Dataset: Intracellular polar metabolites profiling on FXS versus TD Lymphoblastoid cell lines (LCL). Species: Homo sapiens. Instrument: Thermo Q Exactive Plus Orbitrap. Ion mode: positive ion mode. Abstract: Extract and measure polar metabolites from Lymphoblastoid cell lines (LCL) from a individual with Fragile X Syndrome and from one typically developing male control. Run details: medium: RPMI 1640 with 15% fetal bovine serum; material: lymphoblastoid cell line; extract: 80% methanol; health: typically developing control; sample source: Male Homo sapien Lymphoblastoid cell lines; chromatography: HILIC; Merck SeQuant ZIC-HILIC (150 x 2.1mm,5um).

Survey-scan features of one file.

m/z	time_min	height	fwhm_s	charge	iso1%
104.071	0.10	4.9e5	10	-	-
123.056	0.15	1.4e6	26	-	-
118.123	0.22	2.7e6	20	-	-
222.116	0.22	4.3e5	6	-	-
74.097	0.27	3.5e6	19	-	-
104.107	0.34	3.4e7	20	1	6
74.097	0.34	3.4e6	22	-	-
168.069	0.34	1.1e6	19	-	-
144.982	0.37	6.7e6	10	-	-
146.980	0.37	3.1e6	9	-	-
120.102	0.37	1.1e6	52	-	-
86.097	0.41	9.2e6	7	-	-
168.069	0.58	5.9e5	17	-	-
104.071	0.63	4.4e5	7	-	-
86.097	0.66	1.2e7	25	-	-
118.123	0.68	1.6e6	7	-	-
116.071	0.68	4.5e5	25	-	-
154.990	0.71	5.6e6	9	-	-
88.076	0.71	2.1e6	227	-	-
123.056	0.71	1.2e6	51	-	-
156.991	0.71	4.3e5	6	-	-
104.107	0.73	3.1e7	35	-	-
74.097	0.73	4.0e6	23	-	-
118.123	0.78	1.2e6	9	-	-
105.111	0.83	1.2e6	6	-	-
168.069	0.83	6.8e5	22	-	-
157.170	0.85	6.7e5	32	1	11
118.123	0.92	1.1e6	12	-	-
104.071	1.02	4.5e5	12	-	-
74.097	1.09	3.1e6	10	-	-
86.097	1.24	8.8e6	7	-	-
105.111	1.26	1.3e6	32	-	-
118.123	1.34	1.3e6	20	-	-
111.092	1.34	8.0e5	52	-	-
237.196	1.36	5.6e5	64	-	-
136.062	1.36	4.0e5	58	1	7
118.123	1.43	1.2e6	9	-	-
111.092	1.43	6.5e5	6	-	-
86.097	1.53	9.3e6	26	-	-
74.097	1.53	3.6e6	38	-	-
120.102	1.53	1.1e6	51	-	-
111.092	1.53	8.5e5	7	-	-
74.072	1.53	7.1e5	7	-	-
116.071	1.53	4.0e5	7	-	-
73.077	1.55	5.2e5	25	-	-
114.092	1.55	3.7e5	17	-	-
74.072	1.70	8.8e5	10	-	-
73.077	1.70	6.8e5	10	-	-
131.118	1.72	4.9e5	17	-	-
74.097	1.75	3.3e6	27	-	-
105.111	1.75	1.6e6	29	-	-
532.355	1.82	1.6e6	9	1	35
504.324	1.85	1.4e6	9	1	34
904.591	1.85	9.1e5	7	1	54
790.563	1.85	4.8e5	9	1	47
838.559	1.85	4.6e5	7	1	47
836.544	1.85	3.9e5	9	1	51
708.512	1.87	1.2e6	10	1	55
627.535	1.87	1.0e6	7	1	46
801.553	1.87	5.7e5	9	1	58
698.499	1.87	5.4e5	7	1	45
219.174	1.87	4.2e5	9	-	-
663.454	1.89	3.4e6	9	1	46
680.481	1.89	2.4e6	10	1	47
538.520	1.89	1.1e6	10	1	39
750.543	1.89	5.8e5	14	1	43
792.553	1.89	5.6e5	13	1	47
748.528	1.89	4.3e5	11	1	53
391.284	1.92	1.3e6	11	1	23
466.176	1.92	4.9e5	10	-	-
724.528	1.92	4.5e5	13	1	41
766.537	1.92	4.3e5	11	1	44
768.554	1.94	1.1e6	20	1	46
806.569	1.94	1.0e6	14	1	50
834.600	1.94	9.8e5	17	1	53
675.676	1.94	6.9e5	9	1	44
431.384	1.94	6.0e5	14	1	28
832.585	1.94	5.6e5	14	1	63
780.554	1.94	4.2e5	14	1	58
338.342	1.97	1.0e7	10	1	24
228.196	1.97	3.9e6	29	1	14
226.180	1.97	3.5e6	10	1	14
808.585	1.97	2.5e6	16	1	55
782.569	1.97	2.4e6	17	1	50
399.251	1.97	1.9e6	9	1	17
244.191	1.97	1.7e6	11	1	14
341.316	1.97	7.3e5	19	-	-
794.605	1.97	6.5e5	19	1	46
208.170	1.97	5.9e5	11	-	-
209.154	1.97	5.9e5	13	-	-
744.553	1.97	4.4e5	23	1	44
792.590	1.97	4.4e5	13	1	50
277.180	1.97	4.2e5	11	-	-
794.568	1.97	3.8e5	14	1	52
732.554	1.99	5.9e6	19	1	46
393.286	1.99	5.0e6	10	1	21
758.569	1.99	3.1e6	19	1	50
810.600	1.99	2.9e6	20	1	57
295.190	1.99	2.9e6	9	1	18
312.217	1.99	2.2e6	9	1	18
784.585	1.99	2.1e6	19	1	47
376.259	1.99	1.7e6	10	1	28
330.264	1.99	1.2e6	10	1	21
111.092	1.99	1.0e6	30	-	-
730.538	1.99	1.0e6	14	1	45
421.317	1.99	8.0e5	10	1	18
836.615	1.99	8.0e5	16	1	51
340.248	1.99	7.9e5	10	1	20
313.237	1.99	7.7e5	10	1	24
295.227	1.99	7.2e5	10	1	18
352.321	1.99	6.9e5	11	1	29
756.554	1.99	6.0e5	14	1	40
772.585	1.99	5.7e5	19	1	49
400.306	1.99	4.8e5	10	1	24
336.326	1.99	4.4e5	11	-	-
718.538	1.99	4.2e5	17	1	41
356.279	1.99	3.8e5	11	-	-
415.211	2.01	1.3e7	10	1	26
432.238	2.01	1.1e7	11	1	27
413.253	2.01	7.2e6	10	1	26
328.212	2.01	6.2e6	9	1	19
311.185	2.01	5.9e6	9	1	16
786.601	2.01	4.5e6	24	1	51
460.269	2.01	4.5e6	10	1	27
706.538	2.01	2.1e6	20	1	44
356.243	2.01	2.1e6	9	1	17
119.086	2.01	1.1e6	10	-	-
293.175	2.01	9.9e5	9	1	15
283.190	2.01	8.3e5	10	-	-
297.242	2.01	7.6e5	10	1	20
281.138	2.01	6.2e5	10	-	-
309.170	2.01	5.7e5	10	-	-
704.524	2.01	5.0e5	14	1	48
279.232	2.01	4.9e5	10	-	-
135.081	2.01	4.7e5	9	-	-
267.195	2.01	4.4e5	10	-	-
768.589	2.01	4.1e5	20	1	47
344.243	2.01	3.9e5	10	-	-
387.180	2.04	1.1e7	10	1	24
760.585	2.04	9.4e6	24	1	46
404.207	2.04	8.4e6	10	1	22
429.248	2.04	3.5e6	10	1	23
746.569	2.04	1.2e6	26	1	50
105.070	2.04	1.2e6	10	-	-
458.311	2.04	1.1e6	11	1	27
267.123	2.04	9.9e5	9	1	14
446.275	2.04	9.8e5	11	1	23
430.280	2.04	6.8e5	11	1	25
720.553	2.04	5.2e5	21	1	49
121.065	2.04	5.1e5	10	-	-
84.509	2.04	4.4e5	19	-	-
302.233	2.04	4.0e5	10	-	-
118.065	2.04	4.0e5	13	-	-
265.180	2.04	3.7e5	9	-	-
86.097	2.06	1.1e7	27	-	-
734.569	2.06	3.5e6	24	1	46
520.509	2.06	7.9e5	23	1	44
474.306	2.06	7.5e5	11	1	23
774.600	2.06	6.0e5	26	1	50
243.183	2.06	5.2e5	9	2	26
411.237	2.06	4.4e5	11	-	-
219.138	2.08	6.4e5	11	-	-
316.212	2.08	3.8e5	10	-	-
788.615	2.11	2.2e6	32	1	46
328.233	2.11	1.5e6	9	-	-
269.138	2.11	8.6e5	9	-	-
144.102	2.11	5.8e5	10	-	-
718.574	2.11	5.5e5	21	-	-
255.159	2.11	4.5e5	10	-	-
254.160	2.11	4.2e5	7	-	-
240.181	2.13	2.5e8	7	1	11
284.207	2.13	9.3e7	9	1	13
223.154	2.13	4.0e7	7	1	11
103.076	2.13	1.2e7	7	1	5
267.180	2.13	7.4e6	9	1	14
331.205	2.13	6.7e6	9	1	19
268.212	2.13	6.1e6	7	1	11
147.102	2.13	4.4e6	7	1	7
703.575	2.13	4.2e6	20	1	43
312.238	2.13	9.3e5	7	-	-
241.178	2.13	8.5e5	7	-	-
241.165	2.13	6.7e5	7	-	-
123.081	2.13	6.3e5	20	-	-
746.606	2.13	5.8e5	29	1	55
188.128	2.13	5.5e5	7	-	-
100.076	2.13	5.0e5	13	-	-
191.128	2.13	4.8e5	7	-	-
214.180	2.13	3.8e5	11	-	-
762.595	2.16	1.5e6	29	1	29
229.191	2.16	8.9e5	9	-	-
225.196	2.16	3.9e5	11	-	-
291.116	2.18	8.6e5	7	-	-
273.170	2.18	7.4e5	9	-	-
251.185	2.18	5.0e5	10	-	-
331.175	2.18	4.9e5	10	-	-
524.371	2.18	4.5e5	11	-	-
160.043	2.18	4.1e5	7	-	-
291.180	2.18	3.8e5	7	-	-
335.106	2.18	3.6e5	7	-	-
317.189	2.20	8.2e5	9	1	35
